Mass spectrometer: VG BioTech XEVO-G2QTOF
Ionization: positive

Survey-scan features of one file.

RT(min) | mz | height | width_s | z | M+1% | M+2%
11.77 | 115.086 | 1.4e2 | 13 | - | - | -
11.78 | 349.176 | 5.2e2 | 21 | - | - | -
11.78 | 224.163 | 4.5e2 | 22 | - | - | -
11.78 | 608.291 | 4.2e2 | 16 | - | - | -
11.78 | 637.395 | 3.6e2 | 8 | - | - | -
11.78 | 621.278 | 2.4e2 | 7 | - | - | -
11.78 | 284.328 | 2.2e2 | 28 | - | - | -
11.78 | 331.156 | 1.8e2 | 8 | - | - | -
11.79 | 363.162 | 2.4e2 | 8 | - | - | -
11.79 | 236.145 | 2.1e2 | 13 | - | - | -
11.79 | 837.534 | 1.6e2 | 9 | - | - | -
11.79 | 527.255 | 1.5e2 | 8 | - | - | -
11.80 | 589.402 | 3.6e2 | 2 | - | - | -
11.80 | 367.191 | 3.5e2 | 14 | - | - | -
11.80 | 321.126 | 1.5e2 | 8 | - | - | -
11.80 | 611.323 | 1.3e2 | 7 | - | - | -
11.81 | 457.267 | 3.1e2 | 6 | - | - | -
11.81 | 381.169 | 2.8e2 | 5 | - | - | -
11.81 | 721.480 | 2.2e2 | 9 | - | - | -
11.81 | 112.085 | 2.2e2 | 12 | - | - | -
11.81 | 541.227 | 2.2e2 | 6 | - | - | -
11.81 | 509.232 | 1.9e2 | 6 | - | - | -
11.81 | 593.294 | 1.8e2 | 7 | - | - | -
11.81 | 631.229 | 1.4e2 | 11 | - | - | -
11.81 | 206.891 | 1.4e2 | 5 | - | - | -
11.83 | 351.193 | 5.3e2 | 18 | - | - | -
11.83 | 541.205 | 2.5e2 | 3 | - | - | -
11.83 | 275.126 | 2.4e2 | 6 | - | - | -
11.83 | 111.116 | 1.7e2 | 5 | - | - | -
11.83 | 229.140 | 1.4e2 | 11 | - | - | -
11.84 | 637.412 | 5.6e2 | 8 | - | - | -
11.84 | 353.212 | 3.9e2 | 10 | - | - | -
11.84 | 86.078 | 2.1e2 | 7 | - | - | -
11.84 | 469.261 | 1.6e2 | 8 | - | - | -
11.84 | 252.220 | 1.5e2 | 10 | - | - | -
11.85 | 121.065 | 5.2e2 | 12 | - | - | -
11.85 | 365.168 | 3.9e2 | 7 | - | - | -
11.85 | 787.432 | 3.2e2 | 5 | - | - | -
11.85 | 815.475 | 2.3e2 | 7 | - | - | -
11.85 | 124.084 | 2.2e2 | 4 | - | - | -
11.85 | 646.263 | 1.4e2 | 10 | - | - | -
11.88 | 289.141 | 6.8e2 | 46 | - | - | -
11.88 | 335.202 | 4.9e2 | 7 | - | - | -
11.88 | 146.978 | 4.2e2 | 13 | - | - | -
11.88 | 354.412 | 4.1e2 | 9 | - | - | -
11.88 | 788.452 | 3.1e2 | 8 | - | - | -
11.88 | 233.082 | 2.4e2 | 8 | - | - | -
11.88 | 242.287 | 1.7e2 | 7 | - | - | -
11.88 | 707.370 | 1.5e2 | 5 | - | - | -
11.88 | 143.126 | 1.4e2 | 15 | - | - | -
11.88 | 103.955 | 1.4e2 | 7 | - | - | -
11.89 | 747.408 | 2.1e2 | 6 | - | - | -
11.89 | 136.021 | 1.8e2 | 16 | - | - | -
11.89 | 200.165 | 1.8e2 | 18 | - | - | -
11.91 | 351.197 | 3.8e2 | 15 | - | - | -
11.91 | 251.191 | 2.5e2 | 9 | - | - | -
11.91 | 279.093 | 1.5e2 | 6 | - | - | -
11.91 | 277.100 | 1.3e2 | 10 | - | - | -
11.92 | 365.177 | 2.6e2 | 14 | - | - | -
11.92 | 152.109 | 2.5e2 | 4 | - | - | -
11.92 | 275.131 | 2.1e2 | 16 | - | - | -
11.93 | 130.162 | 4.8e2 | 7 | - | - | -
11.93 | 236.141 | 1.8e2 | 5 | - | - | -
11.94 | 527.227 | 3.8e2 | 3 | - | - | -
11.94 | 231.097 | 2.1e2 | 10 | - | - | -
11.95 | 234.966 | 3.1e2 | 12 | - | - | -
11.95 | 236.958 | 2.6e2 | 16 | - | - | -
11.95 | 549.338 | 2.1e2 | 3 | - | - | -
11.95 | 136.084 | 1.8e2 | 7 | - | - | -
11.95 | 179.064 | 1.4e2 | 5 | - | - | -
11.96 | 969.642 | 5.8e2 | 12 | 1 | 68 | -
11.96 | 493.838 | 4.0e2 | 4 | 2 | 36 | -
11.96 | 254.163 | 1.4e2 | 8 | - | - | -
11.97 | 794.561 | 4.5e2 | 5 | - | - | -
11.97 | 593.281 | 3.6e2 | 9 | - | - | -
11.97 | 838.586 | 3.3e2 | 4 | - | - | -
11.97 | 1013.683 | 2.7e2 | 6 | - | - | -
11.97 | 548.336 | 2.6e2 | 5 | - | - | -
11.97 | 565.145 | 1.7e2 | 2 | - | - | -
11.97 | 1014.673 | 1.4e2 | 5 | 1 | 93 | -
11.98 | 515.862 | 3.0e2 | 5 | - | - | -
11.98 | 607.310 | 2.9e2 | 6 | - | - | -
11.98 | 112.088 | 2.7e2 | 6 | - | - | -
11.98 | 772.611 | 2.4e2 | 7 | - | - | -
11.98 | 505.300 | 2.1e2 | 9 | - | - | -
11.98 | 102.073 | 1.7e2 | 20 | - | - | -
11.98 | 182.194 | 1.6e2 | 13 | - | - | -
11.98 | 235.185 | 1.6e2 | 19 | - | - | -
11.98 | 383.187 | 1.5e2 | 13 | - | - | -
11.98 | 150.919 | 1.4e2 | 4 | - | - | -
11.98 | 721.493 | 1.3e2 | 12 | - | - | -
12.01 | 662.471 | 3.5e2 | 4 | - | - | -
12.01 | 367.184 | 3.5e2 | 12 | - | - | -
12.01 | 860.664 | 2.0e2 | 10 | - | - | -
12.01 | 351.183 | 1.8e2 | 4 | - | - | -
12.01 | 187.123 | 1.8e2 | 12 | - | - | -
12.02 | 837.587 | 5.5e2 | 7 | - | - | -
12.02 | 526.822 | 3.0e2 | 6 | - | - | -
12.02 | 138.090 | 1.9e2 | 11 | - | - | -
12.02 | 170.096 | 1.9e2 | 3 | - | - | -
12.02 | 86.078 | 1.9e2 | 7 | - | - | -
12.02 | 816.652 | 1.5e2 | 5 | - | - | -
12.02 | 102.091 | 1.5e2 | 39 | - | - | -
12.02 | 111.090 | 1.3e2 | 18 | - | - | -
12.03 | 705.495 | 8.0e2 | 8 | 1 | 40 | -
12.03 | 749.507 | 6.5e2 | 4 | 1 | 39 | -
12.03 | 970.663 | 3.2e2 | 8 | 1 | 33 | -
12.03 | 684.570 | 2.3e2 | 6 | - | - | -
12.03 | 795.550 | 2.1e2 | 2 | - | - | -
12.04 | 617.433 | 5.7e2 | 8 | - | - | -
12.04 | 645.246 | 3.7e2 | 3 | - | - | -
12.04 | 505.311 | 2.2e2 | 7 | 2 | 50 | -
12.04 | 969.686 | 2.1e2 | 4 | - | - | -
12.04 | 326.380 | 2.0e2 | 2 | - | - | -
12.04 | 483.291 | 1.7e2 | 3 | - | - | -
12.04 | 202.181 | 1.4e2 | 11 | - | - | -
12.05 | 617.448 | 4.9e2 | 7 | - | - | -
12.05 | 793.562 | 4.3e2 | 4 | - | - | -
12.05 | 565.143 | 1.9e2 | 4 | - | - | -
12.05 | 619.448 | 1.6e2 | 3 | - | - | -
12.05 | 1014.676 | 1.4e2 | 2 | - | - | -
12.06 | 749.528 | 6.7e2 | 11 | 1 | 49 | 28
12.06 | 354.409 | 5.2e2 | 12 | - | - | -
12.06 | 728.589 | 2.4e2 | 7 | 1 | 23 | -
12.06 | 662.454 | 2.4e2 | 5 | - | - | -
12.06 | 103.130 | 2.1e2 | 4 | - | - | -
12.06 | 284.334 | 2.0e2 | 21 | - | - | -
12.06 | 138.093 | 2.0e2 | 8 | - | - | -
12.06 | 749.515 | 8.2e2 | 3 | - | - | -
12.06 | 837.569 | 7.2e2 | 8 | - | - | -
12.06 | 335.202 | 5.3e2 | 7 | - | - | -
12.06 | 121.065 | 5.1e2 | 20 | - | - | -
12.06 | 367.189 | 3.4e2 | 4 | - | - | -
12.06 | 552.482 | 3.1e2 | 3 | - | - | -
12.06 | 347.185 | 2.7e2 | 4 | - | - | -
12.06 | 485.374 | 2.1e2 | 3 | - | - | -
12.06 | 706.516 | 1.9e2 | 6 | - | - | -
12.06 | 482.302 | 1.8e2 | 7 | - | - | -
12.06 | 593.292 | 1.6e2 | 6 | - | - | -
12.06 | 369.203 | 1.5e2 | 3 | - | - | -
12.07 | 793.539 | 8.0e2 | 4 | 1 | 50 | -
12.07 | 152.106 | 3.7e2 | 34 | - | - | -
12.07 | 527.235 | 3.0e2 | 8 | - | - | -
12.07 | 662.478 | 2.7e2 | 5 | - | - | -
12.07 | 707.502 | 2.1e2 | 3 | - | - | -
12.07 | 337.202 | 1.7e2 | 3 | - | - | -
12.08 | 529.386 | 4.8e2 | 6 | - | - | -
12.08 | 485.358 | 3.0e2 | 4 | - | - | -
12.08 | 354.416 | 2.9e2 | 7 | - | - | -
12.08 | 596.515 | 2.6e2 | 6 | - | - | -
12.08 | 170.098 | 2.4e2 | 5 | - | - | -
12.08 | 526.814 | 2.0e2 | 3 | - | - | -
12.08 | 441.346 | 1.6e2 | 4 | - | - | -
12.08 | 251.184 | 1.5e2 | 13 | - | - | -
12.08 | 971.673 | 1.4e2 | 4 | - | - | -
12.09 | 573.409 | 5.0e2 | 6 | 1 | 32 | -
12.09 | 254.154 | 3.7e2 | 17 | - | - | -
12.09 | 112.085 | 2.7e2 | 15 | - | - | -
12.09 | 381.164 | 2.0e2 | 5 | - | - | -
12.09 | 548.325 | 1.7e2 | 5 | - | - | -
12.09 | 809.527 | 1.5e2 | 4 | - | - | -
12.09 | 235.172 | 1.4e2 | 5 | - | - | -
12.10 | 429.245 | 3.2e2 | 6 | - | - | -
12.10 | 526.322 | 2.3e2 | 6 | - | - | -
12.10 | 508.468 | 2.2e2 | 4 | - | - | -
12.10 | 231.105 | 2.1e2 | 5 | - | - | -
12.10 | 275.125 | 1.9e2 | 16 | - | - | -
12.11 | 367.182 | 2.9e2 | 6 | - | - | -
12.11 | 466.353 | 2.2e2 | 5 | - | - | -
12.11 | 337.218 | 1.9e2 | 8 | - | - | -
12.11 | 275.121 | 1.5e2 | 9 | - | - | -
12.11 | 594.282 | 1.4e2 | 8 | - | - | -
12.12 | 142.098 | 1.7e2 | 6 | - | - | -
12.15 | 427.379 | 5.0e2 | 6 | - | - | -
12.15 | 236.964 | 4.1e2 | 21 | - | - | -
12.15 | 441.330 | 3.0e2 | 4 | - | - | -
12.15 | 122.925 | 2.6e2 | 8 | - | - | -
12.15 | 136.084 | 2.4e2 | 4 | - | - | -
12.15 | 191.963 | 1.4e2 | 5 | - | - | -
12.15 | 86.082 | 1.3e2 | 11 | - | - | -
12.16 | 351.190 | 3.7e2 | 10 | - | - | -
12.16 | 234.960 | 3.3e2 | 5 | - | - | -
12.16 | 236.146 | 1.5e2 | 9 | - | - | -
12.16 | 645.236 | 1.3e2 | 5 | - | - | -
12.17 | 354.411 | 5.6e2 | 4 | - | - | -
12.17 | 349.181 | 5.3e2 | 8 | - | - | -
12.17 | 153.137 | 4.6e2 | 6 | - | - | -
12.17 | 231.099 | 3.0e2 | 5 | - | - | -
12.17 | 507.220 | 2.4e2 | 11 | - | - | -
12.17 | 111.020 | 2.2e2 | 10 | - | - | -
12.17 | 170.094 | 1.8e2 | 7 | - | - | -
12.18 | 242.283 | 3.3e2 | 10 | - | - | -
12.18 | 235.181 | 2.7e2 | 5 | - | - | -
12.18 | 191.960 | 2.0e2 | 3 | - | - | -
12.18 | 143.123 | 1.8e2 | 3 | - | - | -
12.20 | 608.292 | 2.2e2 | 4 | - | - | -
12.20 | 240.156 | 1.5e2 | 6 | - | - | -
12.21 | 171.146 | 3.8e2 | 7 | - | - | -
12.21 | 335.202 | 3.3e2 | 6 | - | - | -
12.21 | 103.132 | 1.3e2 | 7 | - | - | -
12.21 | 565.144 | 1.3e2 | 6 | - | - | -
12.21 | 335.195 | 6.2e2 | 7 | - | - | -
12.21 | 399.186 | 2.3e2 | 7 | - | - | -
12.21 | 284.329 | 2.0e2 | 3 | - | - | -
12.21 | 413.178 | 1.7e2 | 4 | - | - | -
12.21 | 152.110 | 1.6e2 | 12 | - | - | -
12.22 | 148.930 | 1.3e2 | 5 | - | - | -
12.23 | 233.079 | 2.6e2 | 5 | - | - | -
12.23 | 102.092 | 1.6e2 | 13 | - | - | -
12.23 | 145.982 | 1.5e2 | 6 | - | - | -
12.24 | 354.404 | 2.7e2 | 4 | - | - | -
12.24 | 465.328 | 2.1e2 | 5 | - | - | -
12.24 | 347.178 | 1.5e2 | 9 | - | - | -
12.24 | 252.215 | 1.4e2 | 6 | - | - | -
12.25 | 593.280 | 3.9e2 | 9 | - | - | -
12.25 | 527.233 | 2.4e2 | 4 | - | - | -
12.25 | 136.022 | 1.9e2 | 8 | - | - | -
12.25 | 541.207 | 1.4e2 | 3 | - | - | -
12.25 | 129.111 | 1.3e2 | 9 | - | - | -
12.26 | 189.962 | 2.2e2 | 7 | - | - | -
12.26 | 111.019 | 1.8e2 | 5 | - | - | -
12.26 | 441.262 | 1.6e2 | 14 | - | - | -
12.29 | 363.157 | 2.9e2 | 11 | - | - | -
12.29 | 541.221 | 2.3e2 | 24 | - | - | -
12.29 | 187.126 | 1.8e2 | 8 | - | - | -
12.29 | 102.074 | 1.5e2 | 20 | - | - | -
12.30 | 289.140 | 6.2e2 | 4 | - | - | -
12.30 | 273.169 | 2.2e2 | 7 | - | - | -
12.30 | 326.381 | 1.7e2 | 4 | - | - | -
12.30 | 240.162 | 1.6e2 | 5 | - | - | -
12.31 | 541.236 | 2.2e2 | 6 | - | - | -
12.31 | 383.183 | 1.8e2 | 4 | - | - | -
12.31 | 365.161 | 2.5e2 | 5 | - | - | -
12.31 | 233.076 | 2.4e2 | 7 | - | - | -
12.32 | 242.284 | 2.1e2 | 7 | - | - | -
12.32 | 429.241 | 2.0e2 | 7 | - | - | -
12.32 | 290.145 | 1.7e2 | 5 | - | - | -
12.32 | 187.123 | 1.4e2 | 8 | - | - | -
12.33 | 526.225 | 4.9e2 | 14 | - | - | -
12.33 | 317.131 | 1.8e2 | 6 | - | - | -
12.33 | 207.162 | 1.7e2 | 6 | - | - | -
12.33 | 251.183 | 1.7e2 | 4 | - | - | -
12.33 | 872.183 | 1.4e2 | 3 | - | - | -
12.33 | 114.091 | 1.3e2 | 13 | - | - | -
12.34 | 234.964 | 5.0e2 | 28 | - | - | -
12.34 | 507.214 | 2.9e2 | 8 | - | - | -
12.35 | 236.962 | 3.9e2 | 2 | - | - | -
12.35 | 365.177 | 2.3e2 | 3 | - | - | -
12.35 | 251.188 | 2.1e2 | 11 | - | - | -
12.35 | 645.254 | 1.6e2 | 11 | 1 | 42 | -
12.35 | 142.096 | 1.3e2 | 3 | - | - | -
12.37 | 527.233 | 2.2e2 | 6 | - | - | -
12.37 | 809.548 | 2.1e2 | 8 | - | - | -
12.37 | 321.140 | 1.5e2 | 6 | - | - | -
12.38 | 525.238 | 5.4e2 | 5 | - | - | -
12.38 | 429.248 | 1.8e2 | 4 | - | - | -
12.38 | 399.193 | 1.8e2 | 14 | - | - | -
12.38 | 116.107 | 1.4e2 | 6 | - | - | -
12.39 | 284.333 | 2.4e2 | 11 | - | - | -
12.39 | 129.066 | 1.6e2 | 12 | - | - | -
12.39 | 275.129 | 1.5e2 | 6 | - | - | -
12.39 | 273.116 | 1.5e2 | 4 | - | - | -
12.42 | 349.177 | 4.6e2 | 12 | - | - | -
12.42 | 354.411 | 4.3e2 | 4 | - | - | -
12.42 | 393.157 | 1.4e2 | 5 | - | - | -
12.42 | 246.121 | 1.3e2 | 7 | - | - | -
12.43 | 224.164 | 5.6e2 | 27 | - | - | -
12.43 | 153.140 | 5.0e2 | 6 | - | - | -
12.43 | 207.157 | 2.0e2 | 6 | - | - | -
12.43 | 337.210 | 1.8e2 | 15 | - | - | -
12.43 | 415.185 | 1.8e2 | 5 | - | - | -
12.43 | 275.121 | 1.5e2 | 7 | - | - | -
12.43 | 111.020 | 1.5e2 | 6 | - | - | -
12.43 | 336.203 | 1.3e2 | 7 | - | - | -
12.44 | 369.198 | 1.4e2 | 4 | - | - | -
12.45 | 326.376 | 1.4e2 | 4 | - | - | -
12.45 | 351.193 | 4.6e2 | 20 | - | - | -
12.45 | 335.197 | 4.4e2 | 5 | - | - | -
12.45 | 251.183 | 2.4e2 | 2 | - | - | -
12.45 | 527.239 | 2.2e2 | 4 | - | - | -
12.45 | 509.225 | 2.0e2 | 4 | - | - | -
12.45 | 366.372 | 1.7e2 | 4 | - | - | -
12.45 | 229.138 | 1.5e2 | 2 | - | - | -
12.45 | 202.181 | 1.4e2 | 7 | - | - | -
12.45 | 391.290 | 1.3e2 | 13 | - | - | -
12.46 | 124.086 | 5.3e2 | 13 | 1 | 11 | -
12.46 | 507.214 | 2.9e2 | 4 | - | - | -
12.46 | 149.023 | 1.9e2 | 3 | - | - | -
12.46 | 569.363 | 1.8e2 | 2 | - | - | -
12.46 | 401.204 | 1.3e2 | 5 | - | - | -
12.48 | 152.104 | 2.4e2 | 8 | - | - | -
12.48 | 413.173 | 1.4e2 | 5 | - | - | -
12.48 | 281.248 | 1.3e2 | 7 | - | - | -
12.49 | 536.169 | 5.4e2 | 5 | 1 | 22 | 29
12.49 | 381.168 | 2.2e2 | 3 | - | - | -
12.49 | 198.149 | 2.1e2 | 4 | - | - | -
12.49 | 335.192 | 1.7e2 | 5 | - | - | -
12.49 | 242.286 | 1.5e2 | 11 | - | - | -
12.49 | 100.077 | 1.4e2 | 10 | - | - | -
12.50 | 349.176 | 5.4e2 | 17 | - | - | -
12.50 | 365.168 | 4.1e2 | 8 | - | - | -
12.50 | 170.096 | 2.3e2 | 7 | - | - | -
12.50 | 273.169 | 2.3e2 | 8 | - | - | -
12.50 | 569.376 | 1.6e2 | 4 | - | - | -
12.50 | 422.306 | 1.3e2 | 7 | - | - | -
12.51 | 335.202 | 3.8e2 | 6 | - | - | -
12.51 | 537.165 | 3.3e2 | 5 | - | - | -
12.51 | 560.095 | 3.0e2 | 7 | - | - | -
12.53 | 231.100 | 2.8e2 | 19 | - | - | -
12.53 | 246.120 | 2.4e2 | 6 | - | - | -
12.56 | 559.089 | 5.1e2 | 5 | - | - | -
12.56 | 538.161 | 2.4e2 | 6 | - | - | -
12.56 | 103.956 | 2.1e2 | 9 | - | - | -
12.56 | 519.296 | 1.9e2 | 6 | - | - | -
12.56 | 232.810 | 1.5e2 | 5 | - | - | -
12.57 | 289.141 | 6.4e2 | 27 | - | - | -
12.57 | 207.159 | 3.1e2 | 7 | - | - | -
12.57 | 235.180 | 2.1e2 | 13 | - | - | -
12.57 | 705.130 | 1.5e2 | 9 | - | - | -
12.58 | 153.138 | 7.0e2 | 14 | - | - | -
12.58 | 509.234 | 2.1e2 | 13 | - | - | -
12.58 | 154.142 | 1.8e2 | 11 | - | - | -
12.58 | 347.186 | 1.3e2 | 8 | - | - | -
12.59 | 353.208 | 2.8e2 | 2 | - | - | -
12.59 | 541.229 | 2.5e2 | 15 | - | - | -
12.59 | 142.097 | 2.0e2 | 11 | - | - | -
12.59 | 198.152 | 1.7e2 | 5 | - | - | -
12.59 | 391.282 | 1.5e2 | 7 | - | - | -
12.59 | 59.059 | 1.4e2 | 3 | - | - | -
12.60 | 224.163 | 7.2e2 | 11 | - | - | -
12.60 | 130.159 | 6.5e2 | 10 | - | - | -
12.60 | 254.154 | 4.0e2 | 11 | - | - | -
12.60 | 367.182 | 2.8e2 | 6 | - | - | -
12.60 | 507.205 | 2.6e2 | 11 | - | - | -
12.60 | 226.184 | 1.9e2 | 5 | - | - | -
12.60 | 136.083 | 1.7e2 | 12 | - | - | -
12.60 | 103.953 | 1.5e2 | 9 | - | - | -
12.61 | 187.126 | 2.1e2 | 5 | - | - | -
12.61 | 273.110 | 1.4e2 | 8 | - | - | -
12.62 | 279.093 | 1.8e2 | 4 | - | - | -
12.62 | 202.177 | 1.5e2 | 4 | - | - | -
12.63 | 112.087 | 5.6e2 | 11 | - | - | -
12.63 | 236.140 | 3.5e2 | 9 | - | - | -
12.63 | 240.164 | 1.7e2 | 3 | - | - | -
12.64 | 224.167 | 6.9e2 | 3 | - | - | -
12.64 | 233.078 | 2.9e2 | 10 | - | - | -
12.64 | 275.125 | 1.7e2 | 3 | - | - | -
12.64 | 338.338 | 1.4e2 | 10 | - | - | -
12.64 | 122.095 | 1.4e2 | 4 | - | - | -
12.64 | 139.912 | 1.3e2 | 6 | - | - | -
12.64 | 381.162 | 2.1e2 | 2 | - | - | -
12.64 | 200.164 | 1.9e2 | 9 | - | - | -
12.65 | 171.149 | 4.0e2 | 8 | - | - | -
12.65 | 111.091 | 3.2e2 | 6 | - | - | -
12.65 | 189.957 | 1.9e2 | 10 | - | - | -
12.65 | 182.194 | 1.9e2 | 4 | - | - | -
12.65 | 129.066 | 1.6e2 | 14 | - | - | -
12.66 | 273.168 | 2.4e2 | 9 | - | - | -
12.67 | 139.915 | 1.4e2 | 7 | - | - | -
12.70 | 367.187 | 3.6e2 | 9 | - | - | -
12.70 | 231.097 | 3.3e2 | 4 | - | - | -
12.70 | 541.233 | 1.7e2 | 7 | - | - | -
12.70 | 116.107 | 1.7e2 | 5 | - | - | -
12.71 | 565.148 | 1.7e2 | 11 | - | - | -
12.71 | 88.112 | 1.5e2 | 5 | - | - | -
12.72 | 347.182 | 2.1e2 | 6 | - | - | -
12.72 | 507.214 | 2.0e2 | 7 | - | - | -
12.72 | 399.186 | 1.8e2 | 10 | - | - | -
12.72 | 381.176 | 1.8e2 | 6 | - | - | -
12.72 | 541.211 | 1.6e2 | 6 | - | - | -
12.72 | 367.196 | 1.6e2 | 6 | - | - | -
12.73 | 593.283 | 2.6e2 | 2 | - | - | -
12.73 | 363.156 | 2.3e2 | 7 | - | - | -
12.73 | 381.168 | 2.0e2 | 6 | - | - | -
12.73 | 191.958 | 1.9e2 | 8 | - | - | -
12.73 | 229.137 | 1.6e2 | 7 | - | - | -
12.73 | 70.066 | 1.5e2 | 7 | - | - | -
12.74 | 527.231 | 3.2e2 | 13 | - | - | -
12.74 | 231.102 | 2.7e2 | 7 | - | - | -
12.74 | 353.212 | 1.9e2 | 7 | - | - | -
12.74 | 331.149 | 1.7e2 | 7 | - | - | -
12.74 | 143.126 | 1.7e2 | 4 | - | - | -
12.74 | 379.153 | 1.4e2 | 2 | - | - | -
12.75 | 236.965 | 3.9e2 | 12 | - | - | -
12.75 | 413.177 | 1.5e2 | 12 | - | - | -
12.77 | 526.233 | 3.8e2 | 4 | - | - | -
12.78 | 152.106 | 3.4e2 | 2 | - | - | -
12.78 | 525.200 | 2.8e2 | 6 | - | - | -
12.79 | 109.521 | 6.5e2 | 6 | - | - | -
12.79 | 132.530 | 6.4e2 | 5 | - | - | -
12.79 | 158.984 | 6.3e2 | 5 | - | - | -
12.79 | 92.502 | 6.2e2 | 4 | - | - | -
12.79 | 89.008 | 5.1e2 | 5 | - | - | -
12.79 | 176.954 | 3.5e2 | 5 | - | - | -
12.79 | 100.510 | 2.0e2 | 5 | - | - | -
12.84 | 99.512 | 4.0e2 | 5 | - | - | -
12.84 | 137.962 | 3.0e2 | 8 | - | - | -
12.84 | 313.903 | 2.8e2 | 5 | - | - | -
12.84 | 153.994 | 2.5e2 | 4 | - | - | -
12.84 | 1104.600 | 1.6e2 | 5 | - | - | -
